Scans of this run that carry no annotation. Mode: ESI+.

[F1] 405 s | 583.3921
197.0831 6
231.1429 7
253.1599 6
259.2378 5
262.2497 5
424.5208 5
563.3312 8
581.3239 10
581.3711 12
583.3929 100

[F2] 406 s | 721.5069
286.1297 1
333.2340 1
465.3314 1
523.4118 1
678.4791 1
717.4794 1
719.3959 1
719.4521 1
719.5089 1
721.5070 100

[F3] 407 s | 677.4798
109.1039 1
132.0896 1
149.0984 1
165.0868 1
171.0952 1
278.2132 1
383.2986 1
674.4073 1
675.4409 2
677.4805 100

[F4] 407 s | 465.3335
54.9834 15
106.0673 13
148.1118 13
159.1246 13
183.0981 15
209.0836 14
229.1534 14
267.1640 14
356.2494 19
465.3377 100

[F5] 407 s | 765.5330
137.0978 9
183.0981 10
389.2312 11
465.3303 10
589.3812 9
631.4206 10
762.0553 9
762.4822 9
763.4937 20
765.5323 100

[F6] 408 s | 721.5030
135.0773 3
184.0861 4
250.1187 3
323.1919 3
391.2807 3
394.2471 3
651.4572 3
719.4600 5
719.5370 3
721.5032 100

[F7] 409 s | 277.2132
106.0680 16
150.0543 48
150.0980 14
151.0646 100
151.0865 15
166.0860 31
167.0882 14
219.1006 14
262.1530 14
275.1139 14

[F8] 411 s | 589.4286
109.0997 1
133.1000 1
149.0985 1
157.1012 1
317.1727 1
393.3490 1
411.3608 10
412.3647 2
587.3848 1
589.4280 100

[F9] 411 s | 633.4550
144.0717 2
239.2656 2
317.1646 2
333.1638 2
334.1680 2
353.2617 2
491.3292 2
629.4306 2
631.4172 6
633.4537 100

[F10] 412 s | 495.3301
107.0815 19
175.0728 20
175.1517 17
226.9583 15
439.2612 15
473.3176 21
477.3452 18
492.3296 23
493.3401 36
495.3301 100

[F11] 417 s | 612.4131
147.1142 11
203.0547 11
316.1564 9
317.1737 12
318.1825 9
369.2743 10
509.7137 8
544.5070 9
610.4304 10
612.4152 100

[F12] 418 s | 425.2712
93.9579 69
109.0640 73
131.0882 68
149.1325 64
161.1302 66
169.0476 72
170.0030 92
217.0892 65
336.2300 68
423.3049 100

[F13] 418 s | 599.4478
108.0880 15
138.8685 16
153.0826 19
155.1068 24
159.1172 20
169.1122 15
171.1145 15
505.3481 17
597.4008 17
599.4471 100

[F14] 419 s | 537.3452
111.9571 32
185.1325 43
187.1185 38
217.1155 37
299.0751 36
315.1987 32
383.2209 32
534.3469 34
535.3613 79
537.3405 100

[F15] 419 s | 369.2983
100.9692 7
140.8344 6
147.8966 7
151.0034 6
162.8918 7
261.1624 7
304.7103 6
313.0101 6
349.1986 7
369.2960 100

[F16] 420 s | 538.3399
167.1115 10
169.1045 11
385.3220 11
493.3524 12
499.3334 13
535.3474 15
535.3969 18
536.3480 12
536.3928 18
538.3370 100

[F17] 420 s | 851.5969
106.0694 4
242.2059 4
242.9678 4
650.1022 4
653.3512 4
733.4277 5
791.4834 4
848.5042 5
849.5606 7
851.6025 100

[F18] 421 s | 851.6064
156.0866 4
181.1232 3
309.1837 4
374.2316 3
484.7029 3
547.3689 4
849.4852 4
849.5579 4
849.5699 5
851.6039 100

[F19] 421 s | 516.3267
97.9824 10
147.1207 9
190.2352 9
321.3004 10
348.4262 9
434.1128 10
478.2887 9
513.3615 18
514.3696 17
516.3286 100

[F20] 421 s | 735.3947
211.0927 16
266.1046 15
349.2805 14
421.2277 18
423.3542 17
476.5594 14
615.4426 32
731.4576 19
733.5046 46
735.3943 100

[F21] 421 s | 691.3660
289.1415 16
365.1376 14
375.2104 14
417.2241 12
552.3909 13
571.4174 27
687.4796 18
689.4267 22
689.4644 34
691.3660 100

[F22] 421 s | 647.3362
201.1103 16
233.0229 17
325.2655 17
335.2185 17
377.2304 16
527.4018 22
644.4474 24
645.4228 50
645.4335 17
647.3389 100

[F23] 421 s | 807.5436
168.1826 15
184.0737 27
433.3343 18
463.2671 19
793.4990 17
803.4758 17
804.4766 17
804.5305 20
805.4879 16
807.5392 100

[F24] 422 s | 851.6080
166.1310 3
177.0993 3
405.2424 3
439.3405 3
441.2557 3
477.3366 3
847.6107 4
848.5143 3
849.5502 4
851.6078 100

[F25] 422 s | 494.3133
101.0612 12
177.0941 10
183.0633 25
220.1116 10
271.2589 10
313.2741 15
382.2795 15
491.3387 26
492.3376 23
494.3148 100

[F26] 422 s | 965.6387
267.1401 19
310.1775 18
421.2882 18
506.3877 15
567.3832 14
961.5771 14
963.5473 21
963.5889 18
963.6848 23
965.6376 100

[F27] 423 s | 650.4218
181.0830 8
281.1320 7
309.1661 8
337.0992 6
647.4245 17
647.4638 9
648.1121 8
648.4082 11
648.4427 12
650.4214 100

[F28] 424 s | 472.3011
138.9952 20
187.1539 21
195.1012 32
199.0956 40
217.1109 31
293.2030 19
313.2787 29
402.3613 21
470.3615 22
472.3043 100

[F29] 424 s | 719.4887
149.0973 8
361.2097 7
391.2914 8
436.3029 8
444.1970 7
716.4425 13
716.4784 10
717.4132 7
717.4993 18
719.4916 100

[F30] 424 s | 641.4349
147.0842 12
275.1900 11
337.1141 12
351.2230 14
365.1343 12
433.3370 15
451.3225 12
638.4197 16
639.4107 34
641.4357 100

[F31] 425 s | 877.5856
159.1799 5
221.0892 4
326.0620 4
397.1648 5
507.3187 5
553.3024 5
873.5672 4
873.6700 6
875.5712 10
877.5848 100

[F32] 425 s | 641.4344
157.0987 5
161.1342 7
186.1215 5
287.1296 5
317.1766 7
330.1610 8
453.3356 8
455.3473 5
639.4115 24
641.4357 100

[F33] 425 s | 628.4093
109.1014 9
199.1438 9
203.1049 10
389.2429 9
421.3412 9
425.3481 11
625.4158 22
625.4518 11
626.4229 18
628.4077 100

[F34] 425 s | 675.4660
124.9997 10
242.7354 7
313.2775 12
341.2183 7
365.1393 8
641.4626 8
672.4473 9
673.4293 13
673.4522 9
675.4636 100

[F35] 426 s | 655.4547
153.0925 18
163.0771 17
166.0976 16
210.0884 18
317.1682 21
465.3362 20
637.4277 28
652.4344 42
653.4421 35
655.4578 100

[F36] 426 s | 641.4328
261.1142 5
267.1202 7
329.1731 8
382.2833 6
606.3983 16
606.9024 16
607.3992 9
638.4164 7
639.4450 24
641.4335 100

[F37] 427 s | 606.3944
184.0719 9
305.1707 11
401.2889 8
491.3402 10
506.3528 11
603.4295 14
604.3352 9
604.4014 13
604.4360 10
606.3942 100

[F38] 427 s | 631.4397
161.1150 12
334.1732 8
375.2109 8
395.3320 10
447.2938 8
505.3368 10
548.5462 8
563.3723 10
628.3953 11
631.4350 100

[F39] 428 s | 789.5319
267.1577 5
589.3461 9
785.5422 11
786.0536 25
786.5490 11
787.4636 5
787.5103 7
787.5784 5
788.0076 5
789.5326 100

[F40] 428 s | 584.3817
178.1303 7
228.1583 7
239.2380 8
267.1785 6
306.0969 6
461.7687 7
473.3307 7
581.4028 8
582.3839 7
584.3813 100

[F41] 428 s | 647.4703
135.1144 11
151.1207 12
167.0755 11
253.8648 11
361.2277 13
423.3236 13
436.3529 11
505.3277 11
645.4308 32
647.4666 100

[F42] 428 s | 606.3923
309.1694 12
351.2268 10
411.3540 17
535.3397 14
565.3427 13
566.3565 12
567.3605 30
568.3623 14
603.4449 100
604.4486 56

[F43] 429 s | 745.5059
135.0844 5
155.0969 9
176.1189 5
263.1265 5
463.2470 11
526.3458 6
572.7179 6
743.5081 8
743.5864 6
745.5071 100

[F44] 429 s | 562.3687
235.1307 9
261.1466 19
359.2198 5
431.2751 6
452.8091 6
523.2982 7
559.4164 53
560.4139 24
560.4917 5
562.3707 100

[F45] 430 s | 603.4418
200.1441 10
203.1457 11
246.1484 11
247.1329 11
427.3527 12
505.3527 10
535.3416 16
542.3486 20
601.4052 14
603.4437 100

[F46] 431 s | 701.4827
129.0788 8
249.1094 10
261.1593 10
277.1299 9
401.2271 20
402.2338 9
403.2368 12
561.3866 8
699.4494 10
701.4778 100

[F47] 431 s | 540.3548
105.0724 9
183.1026 9
207.1016 14
235.1282 10
321.2487 12
333.2334 11
337.2372 9
537.3669 17
538.3776 22
540.3578 100

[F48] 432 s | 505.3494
105.0744 9
147.1165 11
233.1190 9
251.1252 9
257.1577 9
258.9370 9
267.1479 9
391.3173 9
449.3442 10
505.3506 100

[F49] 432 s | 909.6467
125.0953 3
325.1528 3
351.2192 3
449.3302 3
506.3785 3
509.3422 6
905.6086 3
906.5604 2
907.5857 3
909.6463 100

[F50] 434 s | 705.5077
157.0491 17
223.9422 17
305.1401 21
365.1288 19
589.3385 23
659.4224 19
702.5091 23
702.5469 18
703.4637 59
705.5128 100

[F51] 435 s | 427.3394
93.0714 7
107.0846 12
108.0962 7
131.0936 7
133.1001 13
143.1137 7
147.1213 7
211.1503 8
227.1740 7
427.3387 100

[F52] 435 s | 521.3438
147.1151 13
165.1329 12
166.1539 12
209.0775 25
211.0921 45
313.2695 18
314.2760 14
437.3418 11
519.3653 16
521.3473 100

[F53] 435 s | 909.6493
313.2668 7
327.2247 6
441.2303 6
507.3635 7
510.3607 6
523.3387 8
571.3573 6
905.5522 6
907.6098 11
909.6455 100

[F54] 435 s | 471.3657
159.1141 12
179.9955 15
215.1946 12
259.1737 12
306.1315 15
309.2534 14
374.2197 12
407.3169 15
469.3745 13
471.3635 100

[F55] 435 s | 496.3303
95.0894 38
107.0856 35
169.0191 43
225.1085 48
313.2686 46
457.3329 55
485.1754 35
493.3492 99
494.3428 54
496.3295 100

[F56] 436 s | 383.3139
95.0949 10
128.9914 11
142.9770 10
154.9907 11
160.9614 9
184.9830 9
185.0101 9
197.1400 12
255.1183 10
383.3149 100

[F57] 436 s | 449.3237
135.0869 11
150.1374 12
165.1000 11
173.1289 12
188.1567 12
220.8236 10
291.2558 11
320.2360 11
447.3025 13
449.3225 100

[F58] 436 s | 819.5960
227.1146 10
293.1253 11
353.1942 10
421.2928 100
422.2950 49
423.3089 28
533.3627 10
815.5282 13
817.5105 9
817.5483 29

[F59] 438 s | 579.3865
101.0613 15
108.0882 15
125.0977 17
235.0888 23
247.1519 15
323.1446 22
523.4352 17
576.3922 26
577.4122 23
579.3929 100

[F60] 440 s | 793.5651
150.0936 2
227.1416 3
241.1831 2
633.4394 3
789.5618 3
789.8309 3
790.5297 4
790.5936 3
791.5334 5
793.5641 100

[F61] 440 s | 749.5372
251.1275 4
329.2292 4
373.2534 9
374.2551 5
417.2766 6
461.3035 7
745.4742 4
747.4924 6
747.5045 6
749.5393 100

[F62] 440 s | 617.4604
107.0852 11
136.1220 9
223.1434 8
317.1730 25
318.1756 19
321.6752 8
427.3579 49
428.3625 24
615.4248 31
617.4602 100

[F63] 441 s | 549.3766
209.1349 24
247.1302 15
267.1173 21
335.2531 18
365.1364 16
481.2512 15
547.3643 28
547.3777 55
547.8589 15
549.3728 100

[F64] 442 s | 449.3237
125.1043 3
145.0616 4
159.8405 3
179.1376 5
188.9374 4
313.9574 3
318.3523 3
388.6865 3
391.2154 3
449.3232 100

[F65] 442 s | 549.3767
121.0649 15
211.0977 24
245.1208 14
249.1063 15
277.1399 15
379.3228 14
397.7360 14
440.6964 17
547.3805 33
549.3734 100

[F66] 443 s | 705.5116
239.1718 1
307.1516 1
329.2234 2
373.2517 3
417.2837 3
418.2802 1
449.3377 1
702.4564 2
703.4621 3
705.5106 100

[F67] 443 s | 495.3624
107.0896 60
133.1107 56
139.0676 57
165.0918 57
166.1077 61
201.1639 56
285.0943 57
399.2652 100
413.4371 73
492.3318 82

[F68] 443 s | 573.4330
84.9205 3
219.1123 3
225.1702 3
227.1528 3
317.1335 4
371.2747 3
475.8122 3
571.3995 4
571.4758 3
573.4303 100

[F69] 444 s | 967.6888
395.3254 3
449.3197 6
450.3245 3
485.2466 3
495.3732 2
505.3568 3
963.6495 2
965.6423 3
965.6925 2
967.6904 100

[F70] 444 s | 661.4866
141.0684 1
183.0609 1
250.1277 1
333.1699 1
361.2003 2
543.3249 2
597.4130 1
659.4547 5
659.5071 1
661.4852 100

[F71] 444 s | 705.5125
370.2765 2
373.2599 4
405.2139 3
417.2852 6
449.3165 2
461.3138 4
549.3789 3
703.4332 6
703.4893 3
705.5123 100

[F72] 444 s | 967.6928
395.3280 4
449.3226 10
450.3301 7
451.3328 3
455.3425 5
457.3574 2
537.3660 2
661.4540 3
965.6313 3
967.6938 100

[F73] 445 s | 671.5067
191.0893 22
401.2302 33
483.3410 25
485.3598 22
654.4558 25
657.4116 22
668.4458 23
669.4975 22
669.9555 29
671.5084 100

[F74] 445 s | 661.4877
329.2319 2
333.1738 3
361.2423 1
365.2354 1
373.2535 2
439.7209 1
597.4072 2
659.4517 5
659.5169 2
661.4873 100

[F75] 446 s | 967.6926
64.0085 3
131.0863 3
226.9509 4
449.3235 5
473.3711 3
525.3256 3
639.4463 3
963.6566 3
965.5981 3
967.6935 100

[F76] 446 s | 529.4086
105.0726 2
119.0801 3
125.0956 2
187.1489 2
189.1619 3
195.0995 2
199.1471 2
337.2708 4
445.3430 2
529.4077 100

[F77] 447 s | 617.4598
184.0800 1
197.1284 1
305.1445 2
317.1737 6
318.1672 2
363.2171 1
549.3775 1
614.9224 1
615.5915 1
617.4596 100

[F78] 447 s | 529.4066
95.0869 3
139.0724 3
195.0995 8
243.0639 3
251.1237 4
253.2102 3
289.1379 3
407.3265 3
527.3943 5
529.4084 100

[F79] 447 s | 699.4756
87.9544 5
226.9509 5
245.9432 5
389.2266 6
399.2226 5
401.2279 8
445.2594 5
696.4733 8
697.4632 9
699.4776 100

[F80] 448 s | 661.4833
209.0808 8
211.0894 6
317.1681 6
334.1701 9
335.1697 6
373.2484 9
417.2778 11
658.4377 5
659.4525 11
661.4818 100

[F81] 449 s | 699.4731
191.1027 4
227.1267 8
401.2315 5
445.2228 4
603.4060 5
684.4445 5
695.4858 6
696.4791 5
697.4666 10
699.4771 100

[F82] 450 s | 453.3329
107.0865 14
133.0996 9
135.1212 9
145.1000 9
147.1142 20
187.1502 12
201.1633 9
281.2197 9
391.3331 9
453.3338 100

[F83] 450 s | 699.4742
214.8885 4
226.9499 5
267.1218 5
267.1604 8
341.3099 5
401.2260 11
413.3404 5
695.4673 6
697.4660 12
699.4772 100

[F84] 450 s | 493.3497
135.0542 7
235.1066 8
237.1080 7
277.2852 8
433.3794 10
453.3358 100
454.3351 35
491.3297 9
491.3756 9
493.3497 43

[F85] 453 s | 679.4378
158.8966 6
187.0779 6
211.0912 17
370.0734 6
421.1968 6
423.1988 15
424.2063 8
505.3510 15
677.4555 23
679.4385 100

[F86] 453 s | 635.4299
175.0808 14
181.0858 15
226.9569 21
245.1613 13
406.8575 13
447.3217 100
448.3256 39
449.2662 15
633.4401 59
635.4311 90

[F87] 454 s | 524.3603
95.0542 1
159.1226 1
252.8682 2
449.3501 2
483.3463 2
484.3448 2
509.3610 3
521.3775 7
522.3819 2
524.3623 100

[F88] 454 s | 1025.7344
249.1131 2
493.3180 2
505.3442 7
547.3654 3
549.3631 2
565.3560 2
591.4390 3
1021.6595 3
1023.7138 3
1025.7336 100

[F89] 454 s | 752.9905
223.0890 14
249.1507 13
421.2194 15
505.3480 12
749.4086 26
749.5153 26
750.4926 17
750.5478 24
751.4839 25
752.9904 100

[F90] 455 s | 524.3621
133.1043 1
195.0988 1
465.3644 1
483.3430 3
484.3467 1
521.3798 4
522.3444 1
522.3804 5
522.5873 2
524.3620 100

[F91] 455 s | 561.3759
249.1106 19
263.1601 5
273.1754 5
305.1357 13
419.2829 6
485.3562 6
524.3623 10
524.8649 8
559.3919 7
561.3764 100

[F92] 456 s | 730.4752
471.2604 17
472.2686 10
662.3586 10
663.4711 8
665.5087 12
727.4816 20
727.5260 16
728.4927 56
728.5931 10
730.4777 100

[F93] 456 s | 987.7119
226.9537 5
505.3511 100
506.3507 43
507.3583 16
508.3782 8
517.3552 4
561.3670 4
561.3995 4
575.4014 4
587.4019 5

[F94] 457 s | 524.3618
338.1692 1
387.2495 2
388.2986 1
485.3582 2
486.3663 2
488.8385 1
521.3387 1
521.3892 1
522.3458 2
524.3605 100

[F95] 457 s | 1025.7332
184.0764 2
211.1390 2
226.9525 3
423.3230 5
506.3519 4
621.4196 3
1021.6926 3
1023.6493 4
1023.7313 6
1025.7323 100

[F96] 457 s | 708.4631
211.0968 6
215.1366 5
241.1612 5
365.1370 11
704.5020 11
705.3848 56
705.4608 19
706.3826 24
706.4596 25
708.4656 100

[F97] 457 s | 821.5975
162.0504 5
305.1585 5
353.2280 5
423.3196 9
817.9009 4
818.5092 7
818.5450 6
818.8960 8
819.5582 12
821.5947 100

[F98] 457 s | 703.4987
174.0220 10
263.1215 9
401.2264 18
402.2367 10
425.3574 10
585.4314 17
586.4354 10
700.4607 11
701.5015 24
703.4933 100

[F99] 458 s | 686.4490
433.2264 5
435.2135 4
449.3836 3
497.5260 3
547.3776 4
683.4358 5
683.4967 7
684.4492 4
684.4849 6
686.4500 100

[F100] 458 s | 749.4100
127.0722 8
307.1813 6
309.1272 7
387.2512 15
388.2460 6
449.3016 7
629.4573 21
745.4565 5
747.5173 17
749.4109 100

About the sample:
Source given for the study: Homo sapiens
Acquired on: maXis
Preparation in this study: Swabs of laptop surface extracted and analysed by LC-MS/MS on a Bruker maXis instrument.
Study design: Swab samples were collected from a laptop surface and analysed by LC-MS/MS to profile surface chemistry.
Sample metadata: setting: laptop surface; material: laptop surface swab
Project: laptop v3
Repository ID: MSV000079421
